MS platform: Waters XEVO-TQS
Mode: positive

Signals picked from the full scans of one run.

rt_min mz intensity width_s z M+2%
15.37 118.101 1.6e7 102 - -
15.37 118.165 1.6e7 118 - -
15.37 386.091 9.1e6 32 - -
15.37 385.835 8.3e6 32 - -
15.37 386.027 8.0e6 32 - -
15.42 117.909 1.5e7 213 - -
15.42 288.035 8.5e6 22 - -
15.47 117.845 1.4e7 118 - -
15.47 117.717 1.0e7 121 - -
15.47 421.998 9.5e6 134 - -
15.53 117.973 1.7e7 106 - -
15.53 338.279 1.2e7 9 - -
15.53 338.215 1.1e7 9 - -
15.53 118.293 1.0e7 106 - -
15.53 338.023 1.0e7 30 - -
15.53 421.934 1.0e7 162 - -
15.53 337.959 9.4e6 16 - -
15.53 421.742 9.0e6 169 - -
15.53 338.343 8.9e6 16 - -
15.53 422.190 8.7e6 178 - -
15.53 421.614 8.6e6 159 - -
15.53 338.151 8.5e6 13 - -
15.53 421.806 8.2e6 175 - -
15.53 421.550 8.0e6 115 - -
15.53 338.471 8.0e6 19 - -
15.58 374.186 1.7e7 23 - -
15.58 373.930 1.6e7 19 - -
15.58 373.866 1.5e7 19 - -
15.58 374.250 1.5e7 19 - -
15.58 374.378 1.5e7 25 - -
15.58 373.802 1.4e7 25 - -
15.58 118.229 1.4e7 153 - -
15.58 373.738 1.2e7 33 - -
15.58 374.442 1.2e7 35 - -
15.58 374.506 9.7e6 45 - -
15.58 374.954 8.8e6 49 - -
15.58 374.826 8.3e6 57 - -
15.63 332.711 1.3e8 45 - -
15.63 304.228 1.3e8 36 - -
15.63 332.775 1.3e8 52 - -
15.63 332.839 1.3e8 52 - -
15.63 331.687 1.3e8 87 - -
15.63 332.903 1.3e8 55 - -
15.63 332.967 1.3e8 58 - -
15.63 304.612 1.3e8 16 - -
15.63 333.031 1.3e8 58 - -
15.63 332.519 1.3e8 419 - -
15.63 332.583 1.3e8 68 - -
15.63 332.647 1.3e8 49 - -
15.63 304.868 1.3e8 16 - -
15.63 304.932 1.3e8 16 - -
15.63 304.996 1.3e8 16 - -
15.63 333.159 1.3e8 58 - -
15.63 333.223 1.3e8 61 - -
15.63 304.804 1.3e8 16 - -
15.63 305.060 1.3e8 20 - -
15.63 333.351 1.3e8 55 - -
15.63 333.415 1.3e8 55 - -
15.63 333.479 1.3e8 42 - -
15.63 305.252 1.3e8 20 - -
15.63 305.316 1.3e8 16 - -
15.63 305.380 1.3e8 16 - -
15.63 333.287 1.3e8 58 - -
15.63 333.095 1.3e8 58 - -
15.63 304.740 1.3e8 16 - -
15.63 305.444 1.3e8 13 - -
15.63 304.676 1.3e8 16 - -
15.63 305.508 1.0e8 13 - -
15.63 303.588 8.6e7 16 - -
15.63 333.927 7.3e7 23 - -
15.63 305.572 5.5e7 13 - -
15.63 348.264 3.6e7 9 - -
15.63 348.008 3.4e7 13 - -
15.63 348.136 3.3e7 13 - -
15.63 347.944 3.3e7 16 - -
15.63 305.636 3.3e7 13 - -
15.63 348.072 3.2e7 16 - -
15.63 334.567 3.2e7 17 - -
15.63 347.816 3.1e7 9 - -
15.63 345.960 3.0e7 16 - -
15.63 346.152 3.0e7 13 - -
15.63 348.200 3.0e7 16 - -
15.63 345.896 2.9e7 16 - -
15.63 346.088 2.8e7 16 - -
15.63 346.216 2.8e7 16 - -
15.63 348.328 2.8e7 13 - -
15.63 348.392 2.7e7 13 - -
15.63 240.095 2.7e7 20 - -
15.63 346.024 2.7e7 16 - -
15.63 347.880 2.6e7 16 - -
15.63 306.148 2.5e7 13 - -
15.63 240.159 2.5e7 20 - -
15.63 305.701 2.5e7 9 - -
15.63 306.341 2.4e7 13 - -
15.63 306.021 2.4e7 13 - -
15.63 346.280 2.4e7 16 - -
15.63 346.344 2.3e7 16 - -
15.63 306.213 2.2e7 13 - -
15.63 239.967 2.2e7 20 - -
15.63 240.223 2.2e7 20 - -
15.63 306.084 2.2e7 13 - -
15.63 345.832 2.2e7 16 - -
15.63 240.031 2.2e7 20 - -
15.63 306.276 2.2e7 13 - -
15.63 348.456 2.1e7 13 - -
15.63 240.287 2.1e7 20 - -
15.63 346.408 2.1e7 19 - -
15.63 347.752 2.1e7 13 - -
15.63 306.405 2.0e7 13 - -
15.63 239.903 2.0e7 20 - -
15.63 305.893 2.0e7 13 - -
15.63 305.828 2.0e7 13 - -
15.63 305.764 2.0e7 13 - -
15.63 305.956 2.0e7 13 - -
15.63 240.415 1.9e7 17 - -
15.63 239.839 1.9e7 20 - -
15.63 345.768 1.8e7 20 - -
15.63 239.775 1.8e7 20 - -
15.63 348.520 1.8e7 9 - -
15.63 374.314 1.7e7 19 - -
15.63 347.688 1.7e7 13 - -
15.63 346.472 1.6e7 13 - -
15.63 373.994 1.6e7 16 - -
15.63 345.704 1.5e7 16 - -
15.63 306.469 1.5e7 13 - -
15.63 374.122 1.5e7 23 - -
15.63 374.058 1.4e7 26 - -
15.63 375.914 1.2e7 30 - -
15.63 345.640 1.2e7 16 - -
15.63 346.536 1.1e7 9 - -
15.63 303.524 1.1e7 17 - -
15.63 91.091 1.1e7 13 - -
15.63 375.978 9.6e6 17 - -
15.63 335.207 9.5e6 20 - -
15.63 326.438 9.3e6 20 - -
15.63 90.963 8.9e6 20 - -
15.63 90.835 8.7e6 23 - -
15.63 347.624 8.7e6 20 - -
15.63 306.533 8.6e6 13 - -
15.63 91.219 8.4e6 23 - -
15.63 91.027 8.4e6 17 - -
15.68 304.292 1.3e8 39 - -
15.68 359.849 1.3e8 36 - -
15.68 304.356 1.3e8 33 - -
15.68 304.420 1.3e8 33 - -
15.68 304.484 1.3e8 26 - -
15.68 359.913 1.3e8 39 - -
15.68 304.548 1.3e8 20 - -
15.68 359.977 1.3e8 42 - -
15.68 360.041 1.3e8 42 - -
15.68 303.908 1.3e8 36 - -
15.68 304.036 1.3e8 36 - -
15.68 303.844 1.3e8 33 - -
15.68 303.780 1.3e8 30 - -
15.68 303.716 1.3e8 26 - -
15.68 303.652 1.3e8 20 - -
15.68 304.100 1.3e8 36 - -
15.68 304.164 1.3e8 39 - -
15.68 360.105 1.3e8 42 - -
15.68 303.972 1.3e8 36 - -
15.68 360.425 1.3e8 36 - -
15.68 305.124 1.3e8 20 - -
15.68 305.188 1.3e8 20 - -
15.68 333.543 1.3e8 33 - -
15.68 360.297 1.3e8 42 - -
15.68 360.233 1.3e8 42 - -
15.68 360.169 1.3e8 42 - -
15.68 360.361 1.3e8 39 - -
15.68 331.623 1.3e8 42 - -
15.68 333.607 1.3e8 23 - -
15.68 333.671 1.1e8 23 - -
15.68 334.055 9.1e7 23 - -
15.68 334.119 8.6e7 23 - -
15.68 334.183 8.4e7 20 - -
15.68 334.247 8.3e7 23 - -
15.68 334.311 8.1e7 20 - -
15.68 333.735 8.0e7 23 - -
15.68 333.799 7.9e7 23 - -
15.68 333.991 7.8e7 20 - -
15.68 334.375 7.1e7 20 - -
15.68 333.863 7.1e7 23 - -
15.68 334.439 6.9e7 20 - -
15.68 334.503 5.5e7 17 - -
15.68 331.559 4.9e7 23 - -
15.68 359.593 2.7e7 26 - -
15.68 240.351 2.0e7 17 - -
15.68 334.631 1.9e7 17 - -
15.68 334.695 1.2e7 17 - -
15.68 239.711 1.1e7 20 - -
15.68 240.479 1.0e7 17 - -
15.68 326.246 9.9e6 20 - -
15.68 326.118 9.5e6 20 - -
15.68 326.310 9.3e6 20 - -
15.68 326.374 9.2e6 17 - -
15.68 326.182 9.1e6 17 - -
15.68 326.054 8.8e6 20 - -
15.68 326.502 8.2e6 17 - -
15.74 359.721 1.3e8 26 - -
15.74 360.489 1.3e8 33 - -
15.74 359.785 1.3e8 33 - -
15.74 360.553 1.3e8 23 - -
15.74 361.257 1.2e8 20 - -
15.74 361.129 1.1e8 20 - -
15.74 361.321 1.1e8 20 - -
15.74 360.617 1.1e8 23 - -
15.74 361.193 1.1e8 20 - -
15.74 361.065 1.1e8 20 - -
15.74 360.937 1.0e8 20 - -
15.74 361.001 1.0e8 20 - -
15.74 359.657 1.0e8 23 - -
15.74 361.385 9.9e7 20 - -
15.74 360.873 9.8e7 23 - -
15.74 360.809 9.1e7 20 - -
15.74 360.745 9.0e7 20 - -
15.74 360.681 8.2e7 20 - -
15.74 361.449 7.9e7 20 - -
15.74 361.513 7.3e7 20 - -
15.74 361.577 4.4e7 23 - -
15.74 361.641 2.6e7 20 - -
15.74 362.089 2.2e7 20 - -
15.74 362.153 2.2e7 20 - -
15.74 361.705 2.1e7 20 - -
15.74 361.961 2.0e7 20 - -
15.74 362.217 2.0e7 20 - -
15.74 362.281 2.0e7 20 - -
15.74 361.833 1.8e7 20 - -
15.74 361.897 1.8e7 20 - -
15.74 362.345 1.8e7 20 - -
15.74 361.769 1.8e7 17 - -
15.74 362.025 1.7e7 20 - -
15.74 362.409 1.6e7 17 - -
15.74 362.473 1.5e7 14 - -
15.74 362.537 1.0e7 20 - -
15.86 720.966 1.5e7 14 - -
15.86 721.286 1.4e7 17 - -
15.86 721.222 1.4e7 17 - -
15.86 721.094 1.4e7 17 - -
15.86 720.902 1.3e7 14 - -
15.86 720.838 1.2e7 14 - -
15.86 720.774 1.2e7 14 - -
15.86 721.030 1.2e7 14 - -
15.86 721.350 1.0e7 14 - -
15.86 721.158 1.0e7 14 - -
15.86 721.414 1.0e7 14 - -
15.86 722.246 8.2e6 14 - -
15.91 118.037 1.6e7 121 - -
15.91 720.710 8.9e6 14 - -
15.97 117.781 1.2e7 96 - -
16.02 178.906 1.6e7 115 - -
16.02 422.062 9.4e6 162 - -
16.07 514.229 8.0e6 25 - -
16.12 181.979 2.6e7 13 - -
16.12 182.171 2.6e7 13 - -
16.12 182.299 2.5e7 13 - -
16.12 182.043 2.4e7 13 - -
16.12 182.107 2.4e7 13 - -
16.12 181.915 2.3e7 13 - -
16.12 182.235 2.2e7 13 - -
16.12 181.851 2.2e7 13 - -
16.12 181.787 2.0e7 13 - -
16.12 182.363 1.9e7 13 - -
16.12 181.723 1.7e7 13 - -
16.12 181.659 1.4e7 16 - -
16.12 179.162 1.3e7 121 - -
16.12 178.650 1.3e7 118 - -
16.12 182.427 1.1e7 13 - -
16.12 514.357 8.4e6 25 - -
16.18 178.522 8.9e6 112 - -
16.23 117.653 8.8e6 125 - -
16.33 178.970 1.5e7 118 - -
16.44 177.754 2.1e7 51 - -
16.44 177.690 1.7e7 47 - -
16.44 178.714 1.4e7 118 - -
16.44 179.226 1.2e7 109 - -
16.44 161.689 8.0e6 112 - -
16.49 178.138 2.7e7 44 - -
16.49 178.202 2.7e7 44 - -
16.49 178.010 2.5e7 38 - -
16.49 177.882 2.5e7 47 - -
16.49 178.266 2.5e7 44 - -
16.49 177.946 2.5e7 47 - -
16.49 178.074 2.3e7 51 - -
16.49 178.330 1.5e7 51 - -
16.49 178.842 1.5e7 118 - -
16.49 179.034 1.5e7 118 - -
16.49 178.778 1.5e7 121 - -
16.49 177.626 1.4e7 47 - -
16.49 178.394 1.1e7 44 - -
16.49 178.586 1.1e7 128 - -
16.49 177.562 8.8e6 41 - -
16.49 422.254 7.9e6 156 - -
16.55 177.818 2.1e7 51 - -
16.55 179.098 1.5e7 115 - -
16.55 421.870 8.8e6 188 - -
17.02 422.126 1.0e7 166 - -
17.50 358.697 8.8e6 76 - -
17.60 386.155 8.9e6 108 - -
17.60 385.835 8.7e6 139 - -
17.60 385.643 8.5e6 104 - -
17.60 358.889 8.5e6 111 - -
17.60 358.953 8.3e6 133 - -
17.65 359.081 9.8e6 98 - -
17.65 359.017 9.0e6 117 - -
17.65 358.761 8.3e6 95 - -
17.71 385.899 1.0e7 73 - -
17.71 358.825 8.7e6 123 - -
17.71 386.091 8.1e6 130 - -
17.76 385.771 9.5e6 127 - -
17.76 386.027 9.4e6 95 - -
17.76 331.110 8.5e6 253 - -
17.76 331.047 8.1e6 256 - -
17.76 144.984 7.9e6 73 - -
17.81 359.145 8.8e6 114 - -
17.92 275.170 1.5e7 183 - -
17.92 385.963 8.0e6 165 - -
17.92 401.772 7.9e6 196 - -
18.02 337.127 1.1e7 180 - -
18.02 364.201 9.7e6 190 - -
18.02 385.707 8.9e6 117 - -
18.02 315.045 8.5e6 161 - -
18.02 336.551 8.1e6 209 - -
18.08 336.871 1.2e7 165 - -
18.08 336.743 1.2e7 165 - -
18.08 363.625 8.2e6 218 - -
18.08 330.727 8.0e6 244 - -
18.13 275.106 1.6e7 209 - -
18.18 275.042 1.7e7 149 - -
18.29 274.722 1.4e7 206 - -
18.29 337.255 8.3e6 133 - -
18.29 345.448 8.2e6 177 - -
18.34 274.594 1.4e7 174 - -
18.34 274.466 8.3e6 149 - -
18.39 346.728 8.0e6 212 - -
18.44 243.231 8.2e6 228 - -
18.50 275.298 8.8e6 196 - -
18.55 346.280 1.3e7 234 - -
18.55 242.783 8.2e6 354 - -
18.60 345.576 1.3e7 199 - -
